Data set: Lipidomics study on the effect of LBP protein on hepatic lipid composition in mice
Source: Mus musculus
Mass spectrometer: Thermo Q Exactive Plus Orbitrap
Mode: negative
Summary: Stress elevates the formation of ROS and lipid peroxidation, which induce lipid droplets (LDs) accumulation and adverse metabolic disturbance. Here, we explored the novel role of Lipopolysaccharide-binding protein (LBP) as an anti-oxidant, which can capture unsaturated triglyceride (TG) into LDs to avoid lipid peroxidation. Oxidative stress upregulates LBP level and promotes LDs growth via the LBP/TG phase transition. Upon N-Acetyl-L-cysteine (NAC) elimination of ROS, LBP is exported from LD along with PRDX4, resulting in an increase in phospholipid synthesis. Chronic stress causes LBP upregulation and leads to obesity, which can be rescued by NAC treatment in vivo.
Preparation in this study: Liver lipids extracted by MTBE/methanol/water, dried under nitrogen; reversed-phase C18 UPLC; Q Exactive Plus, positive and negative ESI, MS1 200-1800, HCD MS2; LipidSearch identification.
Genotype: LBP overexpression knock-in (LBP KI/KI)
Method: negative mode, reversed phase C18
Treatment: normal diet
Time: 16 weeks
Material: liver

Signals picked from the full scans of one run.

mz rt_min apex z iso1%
301.547 9.09 4.6e5 - -
788.519 9.13 1.7e7 1 51
852.571 9.13 8.9e6 1 59
856.506 9.13 2.8e6 1 52
920.558 9.13 1.6e6 1 53
924.493 9.13 8.3e5 - -
988.545 9.16 5.6e5 1 54
747.514 9.18 4.2e6 1 45
929.533 9.18 8.5e5 - -
900.493 9.18 4.4e5 - -
815.501 9.18 3.3e5 - -
861.545 9.20 1.3e7 1 48
810.524 9.20 9.4e6 1 47
1628.096 9.22 7.2e5 1 85
802.555 9.25 1.1e8 1 47
870.542 9.25 8.7e6 1 50
1560.111 9.25 2.3e6 1 96
200.639 9.25 1.3e6 2 12
932.513 9.25 8.0e5 1 52
200.890 9.25 6.3e5 - -
742.534 9.25 5.9e5 1 57
200.645 9.25 5.9e5 2 20
948.486 9.25 5.2e5 1 62
854.518 9.25 4.4e5 1 43
293.174 9.25 4.4e5 - -
803.471 9.25 3.2e5 - -
200.895 9.25 2.8e5 - -
792.527 9.27 1.2e6 1 42
206.971 9.27 8.9e5 - -
1000.499 9.27 3.9e5 1 46
860.513 9.27 3.8e5 - -
819.544 9.27 3.2e5 1 56
938.530 9.29 1.9e6 1 49
1006.517 9.29 6.4e5 1 51
301.541 9.29 2.9e5 - -
864.571 9.32 7.5e5 1 59
744.559 9.32 6.1e5 1 43
749.577 9.32 5.8e5 1 49
828.571 9.34 1.3e7 1 50
896.558 9.34 2.1e6 1 51
688.488 9.34 7.4e5 1 44
964.546 9.34 6.8e5 1 54
738.503 9.37 4.8e7 1 47
806.491 9.37 6.6e6 1 46
874.477 9.37 2.0e6 1 54
868.461 9.37 6.4e5 1 51
796.462 9.37 5.1e5 1 46
884.431 9.37 4.7e5 1 46
836.470 9.37 3.5e5 1 27
942.465 9.39 7.8e5 1 52
936.448 9.39 4.4e5 1 51
1010.451 9.39 3.2e5 1 42
786.524 9.41 9.9e5 1 43
764.518 9.46 2.0e7 1 48
832.506 9.46 4.1e6 1 46
900.493 9.46 1.4e6 1 55
968.480 9.46 6.0e5 1 61
822.474 9.46 3.4e5 - -
894.475 9.46 3.3e5 1 54
840.571 9.46 3.0e5 - -
911.561 9.48 8.3e5 1 56
773.529 9.48 6.9e5 1 59
887.560 9.50 2.2e7 1 53
852.571 9.50 4.4e6 1 47
955.548 9.50 2.3e6 1 55
920.558 9.50 9.1e5 1 45
1023.535 9.50 7.9e5 1 51
790.532 9.50 4.0e5 1 43
1091.521 9.50 3.3e5 1 69
988.545 9.50 3.0e5 1 56
828.571 9.55 1.8e7 1 53
896.558 9.55 3.5e6 1 49
964.546 9.55 1.1e6 1 56
818.543 9.55 4.2e5 - -
1032.533 9.55 4.0e5 1 67
958.527 9.55 3.1e5 1 36
714.503 9.57 2.2e7 1 43
782.491 9.57 4.1e6 1 42
746.509 9.57 3.4e6 1 45
850.478 9.57 1.3e6 1 48
918.465 9.57 5.7e5 1 47
814.496 9.57 5.2e5 1 51
844.461 9.57 3.9e5 1 40
899.560 9.59 2.4e6 1 53
790.558 9.59 1.3e6 1 48
776.518 9.62 1.1e6 1 58
1452.848 9.62 4.2e5 1 93
854.586 9.64 1.6e6 1 53
840.571 9.64 1.1e6 1 48
922.573 9.64 3.4e5 1 50
740.519 9.66 9.0e6 1 47
1426.834 9.66 8.5e5 1 80
772.524 9.66 6.4e5 - -
808.507 9.68 2.1e6 1 47
876.493 9.68 9.1e5 1 48
812.539 9.68 6.6e5 1 50
944.481 9.68 4.7e5 1 44
310.929 9.71 3.8e5 - -
316.945 9.73 6.2e5 1 7
394.888 9.73 4.9e5 1 8
242.942 9.73 4.8e5 - -
378.916 9.73 4.8e5 - -
452.920 9.73 3.5e5 1 12
446.903 9.73 2.9e5 - -
812.578 9.75 4.9e5 1 52
748.524 9.78 4.3e5 1 52
900.494 9.78 4.1e5 1 41
316.737 9.80 1.4e6 - -
318.735 9.80 6.4e5 - -
764.519 9.82 3.5e6 1 50
913.576 9.82 1.4e6 1 53
832.507 9.82 8.2e5 1 47
838.592 9.82 4.6e5 1 48
816.572 9.84 2.0e6 1 48
884.559 9.84 4.8e5 - -
887.560 9.87 3.7e6 1 50
740.519 9.87 2.2e6 1 46
955.548 9.87 4.8e5 1 59
808.507 9.87 4.6e5 1 45
878.586 9.89 1.9e7 1 54
946.574 9.89 3.4e6 1 61
1014.561 9.89 1.4e6 1 56
854.587 9.89 1.3e6 1 51
1082.548 9.89 6.0e5 1 55
868.559 9.89 4.7e5 1 57
936.545 9.89 3.2e5 - -
904.602 9.91 3.1e5 1 56
722.509 9.94 4.1e6 1 46
790.496 9.94 8.8e5 1 40
858.482 9.94 3.4e5 1 47
752.519 9.96 1.8e6 1 48
766.535 9.96 1.0e6 1 44
748.524 9.98 1.2e6 1 46
820.507 9.98 4.3e5 1 53
788.577 9.98 2.9e5 1 36
248.959 10.01 5.7e5 - -
384.933 10.01 4.4e5 - -
838.555 10.03 4.4e5 1 60
846.543 10.05 3.4e6 1 47
914.530 10.05 1.6e6 1 45
982.518 10.05 5.8e5 1 49
768.527 10.05 5.2e5 - -
836.513 10.05 3.2e5 - -
1050.504 10.05 3.2e5 1 58
778.556 10.08 1.4e7 1 46
863.563 10.08 7.9e5 1 45
256.953 10.10 6.2e5 - -
843.582 10.10 4.1e5 1 52
775.592 10.12 1.6e6 1 50
1008.532 10.12 8.1e5 1 54
940.545 10.14 2.3e6 1 51
724.524 10.14 6.2e5 1 43
862.526 10.14 4.3e5 1 46
1002.516 10.14 3.1e5 1 58
804.571 10.17 8.5e7 1 49
872.558 10.17 9.2e6 1 48
1564.142 10.17 1.7e6 1 93
913.576 10.17 1.3e6 1 59
794.542 10.17 1.1e6 1 52
201.143 10.17 9.9e5 - -
934.528 10.17 7.1e5 1 49
1632.130 10.17 6.1e5 1 101
201.393 10.17 4.8e5 - -
950.501 10.17 4.7e5 1 55
201.149 10.17 4.6e5 - -
728.519 10.17 4.5e5 1 49
856.535 10.17 4.2e5 1 57
821.563 10.17 3.1e5 - -
886.476 10.17 2.9e5 1 29
744.550 10.19 5.6e5 1 34
698.508 10.19 4.0e5 - -
790.535 10.21 2.7e7 1 51
766.534 10.21 6.9e5 1 51
1614.157 10.21 5.9e5 1 100
1551.108 10.21 4.2e5 - -
854.586 10.23 3.0e7 1 55
858.521 10.23 2.4e6 1 49
816.550 10.23 5.9e5 1 54
844.558 10.23 4.6e5 1 46
213.647 10.23 3.6e5 - -
922.574 10.26 3.4e6 1 53
880.602 10.26 1.3e6 1 59
990.562 10.26 9.8e5 1 46
926.509 10.26 5.7e5 1 55
1058.549 10.28 3.9e5 1 45
788.541 10.30 1.7e6 1 48
1472.875 10.30 3.7e5 1 85
810.523 10.32 3.5e5 1 46
664.413 10.35 3.3e6 1 38
572.478 10.35 2.6e6 1 36
599.497 10.35 9.3e5 1 34
316.946 10.35 6.1e5 - -
248.959 10.35 6.0e5 - -
316.737 10.35 6.0e5 - -
394.888 10.35 4.8e5 1 9
242.942 10.35 4.4e5 - -
378.916 10.35 4.4e5 - -
384.933 10.35 3.9e5 - -
452.920 10.35 3.6e5 - -
310.929 10.35 3.2e5 - -
446.903 10.35 2.9e5 - -
582.507 10.37 6.3e6 1 39
650.494 10.37 4.2e5 - -
748.524 10.39 4.5e5 1 54
1034.548 10.42 7.6e5 1 63
830.587 10.44 5.4e7 1 49
898.574 10.44 8.4e6 1 50
966.562 10.44 2.5e6 1 54
820.558 10.44 1.1e6 1 49
1616.174 10.44 7.8e5 1 99
207.647 10.44 6.2e5 2 15
857.606 10.44 6.2e5 1 25
888.544 10.44 5.7e5 1 37
960.544 10.44 5.3e5 1 67
976.516 10.44 5.0e5 1 55
882.549 10.44 4.3e5 1 40
1028.530 10.44 3.9e5 1 58
1684.161 10.44 3.7e5 1 119
914.547 10.44 3.1e5 1 77
207.897 10.44 3.0e5 - -
847.576 10.44 2.9e5 1 49
1102.535 10.46 3.4e5 1 60
784.506 10.51 1.4e6 1 41
852.492 10.51 6.1e5 1 40
716.519 10.53 7.7e6 1 45
316.737 10.53 1.0e6 - -
318.735 10.53 4.4e5 - -
766.534 10.57 9.2e7 1 48
834.522 10.57 1.2e7 1 49
902.509 10.57 3.2e6 1 51
1534.075 10.57 1.6e6 1 85
896.492 10.57 8.9e5 1 60
912.465 10.57 7.6e5 1 57
1556.057 10.57 7.3e5 1 97
964.479 10.57 6.1e5 1 58
864.502 10.57 5.2e5 1 45
851.510 10.57 5.0e5 - -
980.452 10.57 4.5e5 1 44
880.516 10.57 4.0e5 1 47
850.495 10.57 3.7e5 - -
792.550 10.60 2.2e6 1 50
970.496 10.60 1.0e6 1 55
824.493 10.60 7.0e5 1 52
860.537 10.60 4.2e5 1 36
892.479 10.60 4.0e5 1 45
1038.483 10.62 4.6e5 1 56
1480.880 10.69 2.5e6 1 84
880.602 10.69 1.3e6 1 55
1548.867 10.69 4.5e5 1 85
948.590 10.69 3.6e5 1 51
992.577 10.71 5.4e5 1 61
856.602 10.74 6.2e6 1 53
924.590 10.74 1.3e6 1 61
1454.865 10.76 8.0e6 1 88
265.146 10.76 1.6e6 1 13
1522.852 10.76 1.1e6 1 88
878.597 10.76 7.8e5 1 51
1455.367 10.76 5.8e5 1 57
1590.837 10.76 3.1e5 1 81
742.535 10.78 1.9e7 1 47
810.522 10.78 3.7e6 1 49
774.540 10.78 2.3e6 1 50
878.509 10.78 1.2e6 1 44
750.540 10.78 9.1e5 1 49
818.587 10.78 8.1e5 1 58
946.496 10.78 5.3e5 1 52
842.527 10.78 4.5e5 1 49
800.494 10.78 3.3e5 1 42
666.429 10.80 6.1e5 1 32
584.523 10.80 4.6e5 1 30
764.577 10.83 5.2e5 1 43
868.603 10.83 4.3e5 1 70
790.593 10.89 4.6e5 1 48
452.920 10.96 5.6e5 1 9
780.551 10.96 4.7e5 1 51
520.907 10.96 3.7e5 - -
514.890 10.96 3.2e5 1 11
776.556 10.99 5.2e5 1 51
792.551 11.01 1.5e6 1 55
860.538 11.01 3.3e5 1 66
844.603 11.03 8.4e5 1 51
768.551 11.06 2.8e6 1 47
836.538 11.06 7.8e5 1 48
882.618 11.06 4.9e5 1 59
906.618 11.06 4.1e5 1 66
904.525 11.06 3.7e5 1 47
856.603 11.10 4.5e5 1 55
700.525 11.13 6.0e5 1 46
750.540 11.15 2.6e6 1 50
780.551 11.15 1.1e6 1 50
818.528 11.15 5.8e5 1 54
886.514 11.15 3.4e5 1 50
776.556 11.15 3.2e5 1 57
276.797 11.17 2.9e5 - -
310.929 11.22 4.2e5 - -
874.575 11.24 5.0e5 1 48
806.588 11.26 1.8e6 1 48
1468.881 11.29 1.5e6 1 86
829.640 11.29 7.2e5 1 52
892.614 11.29 4.5e5 1 50
803.624 11.34 1.5e6 1 50
752.556 11.34 6.0e5 1 57
871.612 11.34 4.0e5 1 46
1185.728 11.34 3.9e5 1 76
832.603 11.36 1.9e7 1 50
900.590 11.36 4.3e6 1 48
968.577 11.36 1.6e6 1 50
1036.564 11.36 6.7e5 1 58
822.575 11.36 5.6e5 1 52
890.561 11.36 3.9e5 1 56
1104.551 11.36 3.5e5 1 57
794.566 11.38 9.4e5 1 50
818.566 11.38 5.2e5 1 46
726.540 11.38 4.4e5 1 66
882.618 11.41 6.9e5 1 60
855.655 11.43 1.1e6 1 54
923.643 11.43 3.1e5 - -
924.642 11.43 3.1e5 1 49
829.640 11.50 6.0e5 1 48
728.556 11.56 4.8e5 1 46
858.619 11.61 1.6e6 1 55
692.445 11.61 5.5e5 1 44
610.538 11.61 5.1e5 1 43
926.606 11.61 4.1e5 1 60
600.510 11.61 2.9e5 1 42
948.513 11.68 3.1e5 1 50
744.551 11.70 4.9e6 1 46
812.538 11.70 1.2e6 1 54
880.525 11.70 5.9e5 1 47
794.567 11.73 1.3e6 1 50
862.553 11.73 3.3e5 1 55
906.630 11.79 1.4e6 1 52
242.942 11.79 4.8e5 - -
1482.897 11.82 3.3e6 1 88
1550.883 11.82 6.0e5 1 93
843.656 11.86 3.7e5 1 51
817.640 11.93 7.3e5 1 44
770.566 11.93 4.7e5 1 42
802.572 11.93 3.3e5 1 45
778.572 11.96 3.5e5 1 49
316.737 11.98 8.8e5 - -
318.735 11.98 3.8e5 - -
276.797 12.26 5.3e5 - -
857.670 12.42 1.0e7 1 53
925.658 12.42 2.5e6 1 54
993.645 12.42 1.1e6 1 58
1061.632 12.42 5.9e5 1 65
1129.617 12.42 3.3e5 1 55
847.641 12.42 3.3e5 1 56
730.571 12.46 3.8e5 1 40
831.655 12.49 1.4e7 1 53
899.642 12.49 3.3e6 1 54
967.629 12.49 1.4e6 1 58
1035.617 12.49 6.7e5 1 59
821.627 12.49 4.9e5 1 52
1103.603 12.49 3.8e5 1 60
889.613 12.49 3.3e5 1 59
293.174 12.49 3.2e5 1 20
746.491 12.74 9.1e5 1 41
664.585 12.74 4.8e5 1 46
934.662 12.76 3.3e5 1 60
720.476 12.79 9.6e5 1 45
638.570 12.79 5.9e5 1 38
628.541 12.79 3.4e5 1 42
854.668 12.81 4.7e5 1 50
772.507 12.86 1.9e6 1 51
690.600 12.86 1.0e6 1 53
680.572 12.86 6.3e5 1 51
828.653 12.88 9.5e5 1 54
818.624 12.88 3.7e5 1 49
910.559 12.88 3.4e5 1 58
746.491 12.90 1.1e6 1 46
664.585 12.93 6.4e5 1 52
654.556 12.93 3.7e5 1 49
845.671 13.04 2.9e6 1 55
913.658 13.04 8.4e5 1 55
981.646 13.04 4.0e5 1 50
760.507 13.27 4.6e5 1 47
678.601 13.27 3.0e5 1 50
652.585 13.34 3.8e5 1 43
734.492 13.36 6.7e5 1 43
760.507 13.45 2.8e5 - -
859.686 13.57 7.0e6 1 53
927.674 13.57 1.9e6 1 53
995.661 13.57 9.7e5 1 49
1063.647 13.57 4.8e5 1 62
849.658 13.57 3.0e5 1 58
774.522 13.80 8.4e6 1 46
692.616 13.80 6.6e6 1 51
682.587 13.80 3.5e6 1 51
709.606 13.80 1.5e6 1 45
748.507 13.86 9.1e6 1 46
666.600 13.86 7.3e6 1 46
656.572 13.86 3.7e6 1 44
316.946 13.89 1.1e6 1 8
856.684 13.91 6.3e5 1 51
588.894 13.91 4.8e5 - -
774.522 13.98 9.0e5 1 50
682.587 13.98 3.0e5 - -
384.933 14.07 9.0e5 - -
